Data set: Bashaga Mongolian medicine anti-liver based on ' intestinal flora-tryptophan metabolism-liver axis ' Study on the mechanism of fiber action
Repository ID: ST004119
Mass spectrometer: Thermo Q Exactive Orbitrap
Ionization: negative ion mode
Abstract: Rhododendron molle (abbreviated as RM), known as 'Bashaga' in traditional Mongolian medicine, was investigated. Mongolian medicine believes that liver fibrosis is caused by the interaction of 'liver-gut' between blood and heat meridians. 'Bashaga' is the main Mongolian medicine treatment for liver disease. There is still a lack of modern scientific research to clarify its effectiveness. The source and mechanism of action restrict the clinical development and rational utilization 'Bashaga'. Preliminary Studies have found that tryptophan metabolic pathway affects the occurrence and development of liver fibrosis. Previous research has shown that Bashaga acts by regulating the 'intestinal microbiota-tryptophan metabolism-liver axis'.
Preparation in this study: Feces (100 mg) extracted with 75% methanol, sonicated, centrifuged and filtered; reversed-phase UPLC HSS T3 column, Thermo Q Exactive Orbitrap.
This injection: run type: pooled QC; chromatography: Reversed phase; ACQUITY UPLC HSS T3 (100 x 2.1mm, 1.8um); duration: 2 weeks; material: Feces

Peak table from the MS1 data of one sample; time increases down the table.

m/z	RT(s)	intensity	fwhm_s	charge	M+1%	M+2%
463.2706	356	3.5e4	28	-	-	-
287.7984	356	3.1e4	39	-	-	-
377.2331	356	3.1e4	9	-	-	-
138.9056	356	2.8e4	22	-	-	-
667.4761	356	2.8e4	19	-	-	-
306.8156	356	2.7e4	22	-	-	-
485.3269	358	4.0e5	11	1	35	-
377.2694	358	1.4e5	6	-	-	-
389.2003	358	1.0e5	9	-	-	-
479.3741	358	4.7e4	30	-	-	-
163.0026	358	3.7e4	24	-	-	-
341.2330	358	2.5e4	15	-	-	-
488.3313	358	2.3e4	11	-	-	-
436.2466	361	2.9e5	11	-	-	-
512.2989	361	2.3e5	9	-	-	-
461.3273	361	1.8e5	19	1	21	-
507.3322	361	1.7e5	11	1	30	-
521.3478	361	1.1e5	9	-	-	-
499.3080	361	9.9e4	15	-	-	-
343.2851	361	9.6e4	13	-	-	-
537.3433	361	7.4e4	17	-	-	-
368.2802	361	7.2e4	6	-	-	-
626.3329	361	7.1e4	13	-	-	-
146.0236	361	6.7e4	117	-	-	-
333.2070	361	4.4e4	22	-	-	-
351.2175	361	3.8e4	9	-	-	-
533.3473	361	3.4e4	9	-	-	-
479.2803	361	3.3e4	22	-	-	-
465.2318	361	2.9e4	11	-	-	-
580.3274	363	5.5e5	9	1	40	-
453.2314	363	3.4e5	11	-	-	-
115.9194	363	2.8e5	19	-	-	-
643.3232	363	6.6e4	11	-	-	-
462.2685	363	5.0e4	24	-	-	-
395.2103	363	3.0e4	9	-	-	-
248.9214	363	2.8e4	41	-	-	-
407.3277	365	2.1e5	9	-	-	-
265.2172	365	1.9e5	13	-	-	-
469.2955	365	1.3e5	9	-	-	-
474.2623	365	7.1e4	15	1	35	-
250.8579	365	3.6e4	30	-	-	-
223.2062	365	3.1e4	13	-	-	-
413.2541	365	3.1e4	9	-	-	-
234.1576	365	3.0e4	22	-	-	-
596.3225	367	4.3e5	15	1	42	-
144.9421	367	1.8e5	61	-	-	-
283.1914	367	1.0e5	11	-	-	-
659.3175	367	3.3e4	13	-	-	-
527.3043	367	3.2e4	11	-	-	-
161.8836	367	3.0e4	35	-	-	-
379.2490	367	2.9e4	9	-	-	-
363.8757	367	2.9e4	19	-	-	-
387.2540	369	2.9e5	11	-	-	-
562.3147	369	2.0e5	11	1	24	-
433.2593	369	1.7e5	11	-	-	-
523.3095	369	1.6e5	9	-	-	-
411.1473	369	8.7e4	11	-	-	-
363.2179	369	7.9e4	9	-	-	-
537.2888	369	7.3e4	26	1	23	-
249.1128	369	6.3e4	11	-	-	-
379.2100	369	6.2e4	9	-	-	-
281.1322	369	4.0e4	28	-	-	-
310.8643	369	2.6e4	26	-	-	-
485.3270	371	3.4e5	9	1	31	-
475.3435	371	9.6e4	22	1	29	-
533.1844	371	8.3e4	9	-	-	-
423.2751	371	5.0e4	35	-	-	-
339.2541	371	4.7e4	13	-	-	-
531.3323	371	3.7e4	13	-	-	-
244.8965	371	2.9e4	19	-	-	-
251.2012	371	2.8e4	13	-	-	-
494.3560	371	2.7e4	22	-	-	-
388.3069	373	1.7e5	13	1	30	-
445.2956	373	1.4e5	11	-	-	-
209.9483	373	1.0e5	43	-	-	-
639.4470	373	9.5e4	80	1	46	-
405.2312	373	5.0e4	11	-	-	-
223.1335	373	3.6e4	13	-	-	-
541.3743	373	3.5e4	26	-	-	-
492.3419	373	2.8e4	9	-	-	-
499.7812	373	2.4e4	15	-	-	-
393.2645	373	2.4e4	20	-	-	-
436.0871	373	2.2e4	11	-	-	-
447.2750	373	2.2e4	20	-	-	-
621.4002	376	2.2e5	9	-	-	-
447.3115	376	2.1e5	9	1	26	-
509.2882	376	1.8e5	19	1	20	-
459.3117	376	1.5e5	26	1	39	-
408.2516	376	1.2e5	11	-	-	-
503.3378	376	1.1e5	11	-	-	-
620.1685	376	1.0e5	11	-	-	-
331.1914	376	1.0e5	11	-	-	-
377.2096	376	9.7e4	9	-	-	-
219.8448	376	9.5e4	22	-	-	-
523.2920	376	9.0e4	9	-	-	-
381.2258	376	8.9e4	9	-	-	-
207.8360	376	8.3e4	41	-	-	-
259.8161	376	7.4e4	52	-	-	-
335.2223	376	7.0e4	15	-	-	-
619.1757	376	4.9e4	11	-	-	-
199.8000	376	4.2e4	17	-	-	-
157.8618	376	4.1e4	41	-	-	-
535.3634	376	3.8e4	58	-	-	-
180.8301	376	3.7e4	22	-	-	-
438.1028	376	3.7e4	17	-	-	-
498.2970	376	2.9e4	15	-	-	-
129.0180	376	2.3e4	15	-	-	-
455.3164	378	2.4e5	6	-	-	-
240.9017	378	1.5e5	67	-	-	-
413.1631	378	1.5e5	9	-	-	-
242.8996	378	1.3e5	41	-	-	-
215.1646	378	1.2e5	7	-	-	-
468.2364	378	1.0e5	9	-	-	-
489.1942	378	6.4e4	13	-	-	-
492.7709	378	5.8e4	39	-	-	-
197.9095	378	5.0e4	17	-	-	-
241.8857	378	4.7e4	43	-	-	-
205.9225	378	4.4e4	24	-	-	-
275.9059	378	4.1e4	22	-	-	-
316.8142	378	3.8e4	41	-	-	-
169.8866	378	2.8e4	32	-	-	-
171.0190	380	1.1e5	257	-	-	-
484.3030	380	1.0e5	9	-	-	-
287.2227	380	8.8e4	13	-	-	-
307.1912	380	5.8e4	11	-	-	-
341.2695	380	4.7e4	6	-	-	-
436.2783	380	3.7e4	11	-	-	-
525.3202	382	2.9e5	11	1	34	-
455.2473	382	2.3e5	11	1	20	24
603.2619	382	2.3e5	15	1	46	-
618.1733	382	1.1e5	15	-	-	-
345.2103	382	9.3e4	13	-	-	-
477.3581	382	8.3e4	35	-	-	-
467.2472	382	6.1e4	9	-	-	-
182.8958	382	5.5e4	39	-	-	-
608.2180	382	5.3e4	17	-	-	-
403.2487	382	3.9e4	9	-	-	-
178.9227	382	3.8e4	24	-	-	-
620.2510	382	3.8e4	13	-	-	-
288.1219	382	3.6e4	35	-	-	-
186.8967	384	4.1e5	54	-	-	-
239.9032	384	4.1e5	52	-	-	-
538.3143	384	1.6e5	9	1	26	-
178.8330	384	1.2e5	87	-	-	-
136.9086	384	1.1e5	178	-	-	-
188.8938	384	1.1e5	85	-	-	-
469.2956	384	9.9e4	9	-	-	-
278.8530	384	8.8e4	35	-	-	-
222.9130	384	8.4e4	22	-	-	-
557.2565	384	8.0e4	9	-	-	-
191.1069	384	6.3e4	50	-	-	-
168.9305	384	5.8e4	17	-	-	-
703.1866	384	5.2e4	9	-	-	-
211.9206	384	4.5e4	35	-	-	-
476.7756	384	4.2e4	52	-	-	-
602.2523	384	3.9e4	9	-	-	-
505.3533	387	5.0e5	9	1	36	-
134.8934	387	3.9e5	26	-	-	-
641.4629	387	3.7e5	37	1	52	-
149.9120	387	2.7e5	80	-	-	-
262.8581	387	2.2e5	80	-	-	-
383.3279	387	1.9e5	9	-	-	-
622.1863	387	1.9e5	9	-	-	-
620.1901	387	1.8e5	9	-	-	-
482.7887	387	1.4e5	48	-	-	-
424.7832	387	1.4e5	48	-	-	-
507.3325	387	1.4e5	11	-	-	-
584.2126	387	1.2e5	9	-	-	-
391.2853	387	1.1e5	11	-	-	-
320.8861	387	1.0e5	85	-	-	-
565.3356	387	9.6e4	7	-	-	-
387.2538	387	9.5e4	9	-	-	-
584.3199	387	8.6e4	11	-	-	-
196.9256	387	8.0e4	69	-	-	-
449.2908	387	7.4e4	20	-	-	-
496.2212	387	7.2e4	20	-	-	-
425.2906	387	6.6e4	30	-	-	-
537.3246	387	6.6e4	15	-	-	-
280.8688	387	6.5e4	13	-	-	-
341.8362	387	6.2e4	22	-	-	-
335.2229	387	6.1e4	9	-	-	-
539.3584	387	5.3e4	76	-	-	-
279.8482	387	4.0e4	24	-	-	-
170.8699	387	3.2e4	28	-	-	-
578.1799	387	2.9e4	11	-	-	-
419.2802	387	2.7e4	20	-	-	-
174.9327	387	2.6e4	11	-	-	-
333.8589	387	2.3e4	11	-	-	-
207.9179	389	5.2e5	167	-	-	-
213.9159	389	5.1e5	80	-	-	-
324.8459	389	5.0e5	43	-	-	-
308.8639	389	3.9e5	84	-	-	-
163.9277	389	3.1e5	146	-	-	-
144.9422	389	2.3e5	13	-	-	-
104.9267	389	2.2e5	119	-	-	-
554.7181	389	1.8e5	13	-	-	-
178.9150	389	1.6e5	22	-	-	-
180.8987	389	1.6e5	78	-	-	-
297.8270	389	1.5e5	41	-	-	-
342.8438	389	1.4e5	58	-	-	-
497.2941	389	1.4e5	30	1	41	-
445.2958	389	1.4e5	11	-	-	-
353.8484	389	1.4e5	82	-	-	-
325.8540	389	1.3e5	76	-	-	-
498.7836	389	1.3e5	13	-	-	-
349.8667	389	1.2e5	52	-	-	-
408.7884	389	1.1e5	48	-	-	-
314.8174	389	1.0e5	48	-	-	-
370.8387	389	1.0e5	39	-	-	-
482.2518	389	9.7e4	9	-	-	-
305.8605	389	7.6e4	50	-	-	-
296.8512	389	5.9e4	15	-	-	-
420.8408	389	5.7e4	20	-	-	-
484.7899	389	5.4e4	20	-	-	-
263.8661	389	5.1e4	63	-	-	-
306.8683	389	5.0e4	50	-	-	-
279.8608	389	5.0e4	22	-	-	-
552.7230	389	5.0e4	9	-	-	-
321.8718	389	4.9e4	65	-	-	-
404.8458	389	4.5e4	11	-	-	-
571.7088	389	3.7e4	17	-	-	-
184.9014	389	3.5e4	26	-	-	-
461.2911	389	3.2e4	17	-	-	-
469.3160	389	3.2e4	39	-	-	-
315.8247	389	2.9e4	11	-	-	-
422.7875	389	2.7e4	30	-	-	-
622.7053	389	2.3e4	17	-	-	-
621.3999	391	1.4e5	9	-	-	-
322.8505	391	7.7e4	43	-	-	-
299.8242	391	5.2e4	50	-	-	-
556.3484	391	4.9e4	11	-	-	-
192.9320	391	4.7e4	22	-	-	-
192.9280	391	4.4e4	22	-	-	-
623.1642	391	4.3e4	15	-	-	-
499.7803	391	3.8e4	15	-	-	-
109.5654	391	3.8e4	17	-	-	-
466.8168	391	3.7e4	15	-	-	-
427.2845	391	3.6e4	9	-	-	-
225.9085	391	3.6e4	22	-	-	-
340.8355	391	3.1e4	32	-	-	-
241.2159	393	1.7e5	9	-	-	-
555.1764	393	1.4e5	13	-	-	-
899.5132	393	1.3e5	17	-	-	-
606.1740	393	1.2e5	20	-	-	-
536.1916	393	8.4e4	17	-	-	-
584.1919	393	8.1e4	22	-	-	-
438.5052	393	3.1e4	13	-	-	-
222.8293	395	5.2e5	69	-	-	-
224.8264	395	5.1e5	56	-	-	-
323.2225	395	3.9e5	9	-	-	-
345.2103	395	2.1e5	9	-	-	-
509.2968	395	2.0e5	13	1	26	-
198.8076	395	2.0e5	26	-	-	-
684.1168	395	1.6e5	22	-	-	-
537.2888	395	1.5e5	11	-	-	-
493.3535	395	1.5e5	13	1	31	-
581.1691	395	1.4e5	11	1	33	-
205.8390	395	1.4e5	17	-	-	-
500.2777	395	1.3e5	7	-	-	-
200.8047	395	9.1e4	20	-	-	-
487.3063	395	8.6e4	11	-	-	-
203.7983	395	8.2e4	11	-	-	-
568.2197	395	7.2e4	11	-	-	-
574.2371	395	7.2e4	17	-	-	-
501.3217	395	7.1e4	7	-	-	-
249.8484	395	7.1e4	9	-	-	-
579.1897	395	6.9e4	11	-	-	-
543.2578	395	6.6e4	13	-	-	-
221.8419	395	5.6e4	15	-	-	-
591.2275	395	5.5e4	17	-	-	-
215.8679	395	5.0e4	37	-	-	-
251.8455	395	4.1e4	13	-	-	-
438.0137	395	3.6e4	13	-	-	-
451.3057	395	3.6e4	48	-	-	-
830.0457	395	3.5e4	13	-	-	-
237.0612	395	3.1e4	24	-	-	-
473.3633	397	2.3e5	9	-	-	-
723.3802	397	1.7e5	13	1	31	-
207.8360	397	7.6e4	22	-	-	-
685.3635	397	5.4e4	17	-	-	-
145.9297	397	5.4e4	67	-	-	-
292.8688	397	5.2e4	26	-	-	-
643.4707	397	4.0e4	13	-	-	-
127.8690	397	3.6e4	24	-	-	-
567.3898	397	3.0e4	13	-	-	-
515.7736	397	2.6e4	54	-	-	-
453.3009	400	3.7e5	7	-	-	-
415.2701	400	1.9e5	9	1	24	-
333.2070	400	1.1e5	13	-	-	-
158.9774	400	4.6e4	9	-	-	-
218.8680	400	4.6e4	24	-	-	-
489.3588	400	3.6e4	28	-	-	-
209.1905	400	3.5e4	11	-	-	-
523.2726	400	3.2e4	35	-	-	-
483.7906	400	2.7e4	15	-	-	-
234.1576	400	2.6e4	13	-	-	-
369.8427	400	2.5e4	24	-	-	-
588.3302	402	2.6e5	6	-	-	-
511.2728	402	5.6e4	11	-	-	-
116.0241	402	2.6e4	15	-	-	-
496.7885	402	2.6e4	41	-	-	-
285.2070	404	4.1e5	9	-	-	-
485.3271	404	2.4e5	9	-	-	-
603.2619	404	1.8e5	6	-	-	-
347.2229	404	1.5e5	15	-	-	-
515.3044	404	1.4e5	17	-	-	-
459.3112	404	7.1e4	19	-	-	-
503.3377	404	5.4e4	19	-	-	-
123.0075	404	4.6e4	48	-	-	-
735.4441	404	4.1e4	17	-	-	-
513.2884	404	3.7e4	17	-	-	-
148.9417	404	3.2e4	41	-	-	-
232.9313	404	2.7e4	28	-	-	-
637.1399	406	4.9e5	11	1	35	-
508.1998	406	3.6e5	9	-	-	-
449.3272	406	3.4e5	13	1	26	-
489.2147	406	3.2e5	9	-	-	-
457.3317	406	3.1e5	9	-	-	-
434.2672	406	2.9e5	9	-	-	-
559.1970	406	2.8e5	9	1	13	-
481.1815	406	2.8e5	6	-	-	-
500.2786	406	2.4e5	11	1	33	-
536.2073	406	2.1e5	13	-	-	-
391.2509	406	2.0e5	11	-	-	-
521.2942	406	1.7e5	15	-	-	-
216.0125	406	1.4e5	263	-	-	-
591.1341	406	1.2e5	9	-	-	-
576.2038	406	1.2e5	11	-	-	-
654.1302	406	1.2e5	9	-	-	-
544.2660	406	9.7e4	13	-	-	-
541.2111	406	9.2e4	9	-	-	-
529.2476	406	6.9e4	9	-	-	-
392.1690	408	5.5e5	6	-	-	-
449.2437	408	4.0e5	9	-	-	-
407.1163	408	3.7e5	6	-	-	-
516.1503	408	3.3e5	9	-	-	-
643.3226	408	2.9e5	9	1	46	-
552.1269	408	2.9e5	9	-	-	-
135.8935	408	2.9e5	11	-	-	-
554.1232	408	2.4e5	9	1	33	48
537.2152	408	2.4e5	9	-	-	-
532.2134	408	2.3e5	9	-	-	-
245.1906	408	2.2e5	6	-	-	-
539.2159	408	2.1e5	11	-	-	-
390.1141	408	2.1e5	6	-	-	-
265.2171	408	1.9e5	11	-	-	-
164.8350	408	1.6e5	13	-	-	-
616.3036	408	1.3e5	9	-	-	-
126.9037	408	1.3e5	13	-	-	-
518.1467	408	1.2e5	9	-	-	-
527.2601	408	1.1e5	11	-	-	-
521.2425	408	9.1e4	9	-	-	-
479.2473	408	8.3e4	9	-	-	-
475.2468	408	7.9e4	9	-	-	-
340.2031	408	2.6e4	26	-	-	-
910.6166	410	5.2e5	6	-	-	-
193.8147	410	4.1e5	26	-	-	-
523.3096	410	3.4e5	13	1	35	-
313.2383	410	3.0e5	13	1	20	-
459.3479	410	2.5e5	9	-	-	-
515.3585	410	1.5e5	11	-	-	-
196.8105	410	1.3e5	13	-	-	-
337.2055	410	1.3e5	9	-	-	-
626.3328	410	1.2e5	11	-	-	-
459.0749	410	9.9e4	9	-	-	-
553.3187	410	5.3e4	13	-	-	-
179.8409	410	5.3e4	26	-	-	-
950.5797	410	5.2e4	17	-	-	-
551.3038	410	4.8e4	11	-	-	-
602.3094	410	4.8e4	11	-	-	-
119.9457	410	4.6e4	35	-	-	-
640.4497	410	4.5e4	13	-	-	-
519.3324	410	4.1e4	22	-	-	-
465.3219	410	4.1e4	19	-	-	-
435.2747	412	5.4e5	9	-	-	-
457.2572	412	3.9e5	7	-	-	-
425.2463	412	3.8e5	7	-	-	-
128.0089	412	3.5e5	89	-	-	-
170.8831	412	3.4e5	169	-	-	-
554.3018	412	3.3e5	7	-	-	-
293.2122	412	3.2e5	17	-	-	-
482.2522	412	2.9e5	11	-	-	-
311.2227	412	2.7e5	15	1	27	-
504.3092	412	2.5e5	7	1	22	-
112.9843	412	2.0e5	80	-	-	-
632.3175	412	1.9e5	7	-	-	-
636.2605	412	1.8e5	7	-	-	-
664.2548	412	1.6e5	7	-	-	-
377.1058	412	1.5e5	9	-	-	-
612.3302	412	1.2e5	11	-	-	-
401.2700	412	9.7e4	9	-	-	-
475.3428	412	7.7e4	26	-	-	-
440.0195	412	5.9e4	7	-	-	-
383.2416	412	5.7e4	22	-	-	-
567.2024	412	5.7e4	13	-	-	-
521.3476	412	5.5e4	22	-	-	-
356.0468	412	5.4e4	19	-	-	-
241.7575	412	4.7e4	13	-	-	-
385.2230	412	4.7e4	17	-	-	-
177.8438	412	4.7e4	22	-	-	-
